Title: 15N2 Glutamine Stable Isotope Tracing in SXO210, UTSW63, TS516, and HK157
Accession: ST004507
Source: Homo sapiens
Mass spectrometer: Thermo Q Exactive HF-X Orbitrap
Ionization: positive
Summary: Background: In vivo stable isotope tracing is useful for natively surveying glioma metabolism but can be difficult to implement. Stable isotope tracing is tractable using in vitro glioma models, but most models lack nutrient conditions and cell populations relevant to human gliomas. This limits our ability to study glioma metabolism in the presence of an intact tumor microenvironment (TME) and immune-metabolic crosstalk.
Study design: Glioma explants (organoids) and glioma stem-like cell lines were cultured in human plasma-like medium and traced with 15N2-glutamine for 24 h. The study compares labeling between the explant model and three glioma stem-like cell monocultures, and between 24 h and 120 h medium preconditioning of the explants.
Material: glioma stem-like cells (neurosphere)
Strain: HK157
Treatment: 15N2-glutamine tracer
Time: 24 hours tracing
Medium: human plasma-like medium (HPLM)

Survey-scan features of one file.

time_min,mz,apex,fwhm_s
13.49,511.856,3.2e4,25
13.49,169.133,3.1e4,68
13.49,300.859,3.1e4,82
13.49,438.883,2.8e4,71
13.49,388.226,2.6e4,10
13.49,439.839,2.2e4,25
13.51,452.879,3.0e5,177
13.51,208.169,8.1e4,85
13.51,113.107,7.7e4,23
13.51,274.993,6.5e4,29
13.51,388.991,4.9e4,33
13.51,164.091,4.3e4,18
13.51,300.860,2.7e4,46
13.51,455.813,2.7e4,9
13.51,112.112,2.4e4,16
13.53,496.866,7.7e4,21
13.53,495.881,6.0e4,51
13.53,233.967,5.1e4,30
13.53,100.039,5.0e4,13
13.53,179.990,4.0e4,65
13.53,336.943,3.8e4,48
13.53,266.865,3.7e4,54
13.53,72.044,3.7e4,64
13.53,434.866,3.4e4,85
13.53,294.876,3.3e4,41
13.53,494.848,2.7e4,5
13.53,209.012,2.3e4,25
13.55,130.097,1.5e5,26
13.55,317.933,1.4e5,125
13.55,378.899,8.5e4,95
13.55,197.100,5.4e4,15
13.55,556.853,5.2e4,62
13.55,98.060,4.6e4,26
13.55,338.907,4.2e4,19
13.55,365.206,2.3e4,55
13.56,74.060,2.8e5,304
13.56,313.142,1.4e5,292
13.56,375.902,6.9e4,97
13.56,484.827,6.4e4,41
13.56,448.115,6.4e4,63
13.56,250.891,5.7e4,16
13.56,570.788,5.4e4,89
13.56,175.132,5.3e4,20
13.56,126.055,4.6e4,64
13.56,163.037,4.5e4,13
13.56,470.788,4.5e4,63
13.56,204.097,3.9e4,36
13.56,542.784,3.2e4,13
13.56,370.121,3.1e4,7
13.56,206.066,2.6e4,47
13.56,330.072,2.4e4,18
13.58,224.843,8.4e4,29
13.58,96.044,5.4e4,49
13.58,281.037,4.0e4,41
13.58,300.961,3.5e4,36
13.60,340.949,8.4e4,90
13.60,190.107,7.9e4,91
13.60,132.076,6.4e4,6
13.60,394.946,5.0e4,53
13.60,706.767,4.3e4,29
13.60,418.892,4.0e4,13
13.60,398.849,3.6e4,27
13.60,193.133,3.5e4,29
13.60,147.076,3.1e4,17
13.60,337.941,2.6e4,30
13.60,378.873,2.4e4,41
13.60,115.086,2.4e4,22
13.60,786.782,2.3e4,15
13.60,121.101,2.2e4,11
13.62,150.112,3.3e5,157
13.62,175.161,1.4e5,27
13.62,317.987,7.4e4,27
13.62,465.142,5.9e4,48
13.62,262.887,3.8e4,11
13.62,588.799,3.6e4,47
13.62,85.051,3.4e4,5
13.62,826.713,3.4e4,37
13.62,454.857,2.9e4,47
13.62,386.152,2.7e4,8
13.62,131.118,2.2e4,9
13.64,123.055,2.9e5,341
13.64,447.115,2.4e5,234
13.64,335.944,2.2e5,145
13.64,281.966,1.6e5,130
13.64,112.086,1.3e5,111
13.64,175.114,1.1e5,18
13.64,158.092,1.0e5,27
13.64,257.932,1.0e5,13
13.64,346.981,7.7e4,83
13.64,453.879,7.1e4,50
13.64,376.936,6.8e4,53
13.64,370.981,4.8e4,54
13.64,345.086,3.7e4,109
13.64,122.088,3.5e4,20
13.64,122.074,3.3e4,39
13.64,149.059,3.3e4,55
13.66,122.106,7.4e4,71
13.66,357.926,6.0e4,84
13.66,245.070,4.2e4,27
13.66,373.097,3.7e4,95
13.66,144.982,3.2e4,25
13.66,312.944,2.5e4,14
13.66,276.907,2.1e4,25
13.68,257.967,1.3e5,105
13.68,143.039,8.8e4,78
13.68,358.959,7.8e4,84
13.68,122.078,5.9e4,5
13.68,377.933,5.1e4,84
13.68,339.970,4.5e4,43
13.68,177.123,3.6e4,25
13.68,77.626,2.2e4,8
13.70,464.141,1.9e5,200
13.70,280.982,1.3e5,157
13.70,438.839,9.3e4,101
13.70,120.065,3.5e4,62
13.70,134.117,3.3e4,11
13.70,276.977,3.0e4,12
13.70,97.076,2.9e4,21
13.70,175.137,2.5e4,9
13.70,284.869,2.2e4,12
13.72,360.863,4.3e4,25
13.72,526.811,4.0e4,100
13.72,186.039,3.6e4,9
13.72,214.983,3.3e4,13
13.72,118.064,2.9e4,9
13.72,160.096,2.7e4,47
13.72,158.922,2.4e4,18
13.72,445.134,2.4e4,11
13.74,124.039,6.0e4,20
13.74,335.014,5.5e4,9
13.74,188.175,2.7e4,33
13.76,368.894,6.6e4,34
13.76,802.754,3.9e4,53
13.76,422.862,3.4e4,6
13.76,138.057,3.1e4,9
13.76,390.981,3.0e4,13
13.76,124.085,2.8e4,12
13.76,122.090,2.8e4,19
13.76,336.928,2.4e4,21
13.76,478.874,2.3e4,11
13.76,186.082,2.2e4,13
13.76,350.883,2.2e4,6
13.76,517.863,2.1e4,15
13.78,311.944,1.3e5,102
13.78,297.959,6.8e4,47
13.78,312.899,5.5e4,18
13.78,187.126,4.2e4,13
13.78,158.012,3.5e4,54
13.78,171.131,3.2e4,19
13.78,513.893,3.0e4,9
13.78,157.097,2.5e4,20
13.78,313.112,2.5e4,6
13.78,480.851,2.4e4,12
13.78,143.106,2.2e4,21
13.80,558.787,4.6e4,88
13.80,156.980,3.5e4,29
13.80,118.062,3.0e4,90
13.80,410.920,2.8e4,14
13.80,449.113,2.2e4,30
13.82,391.910,1.3e5,149
13.82,222.083,5.8e4,46
13.82,85.051,3.2e4,12
13.82,142.044,2.1e4,11
13.84,109.101,3.9e4,39
13.84,373.954,3.2e4,29
13.84,478.904,2.3e4,12
13.84,110.071,2.3e4,11
13.84,82.945,2.2e4,9
13.86,448.120,3.8e4,21
13.86,219.026,3.8e4,18
13.86,455.813,3.3e4,41
13.86,202.068,3.3e4,34
13.86,169.133,3.0e4,32
13.86,198.159,2.1e4,13
13.88,239.094,2.1e5,131
13.88,376.970,5.9e4,42
13.88,72.081,5.3e4,44
13.88,175.126,4.8e4,29
13.88,149.044,3.5e4,115
13.88,212.100,2.4e4,11
13.88,381.078,2.1e4,9
13.90,316.949,5.6e4,74
13.90,512.841,4.3e4,74
13.90,510.837,3.9e4,21
13.90,159.112,2.8e4,14
13.92,138.058,9.2e4,9
13.92,262.977,5.3e4,60
13.92,334.910,4.0e4,42
13.92,545.996,3.4e4,21
13.93,461.899,5.5e4,42
13.93,194.102,3.4e4,78
13.93,224.062,3.0e4,74
13.93,393.907,2.9e4,60
13.93,300.940,2.1e4,13
13.95,232.061,4.4e4,47
13.95,122.075,3.4e4,36
13.95,204.098,3.3e4,47
13.95,84.064,2.7e4,33
13.95,313.933,2.3e4,12
13.97,393.946,2.2e5,146
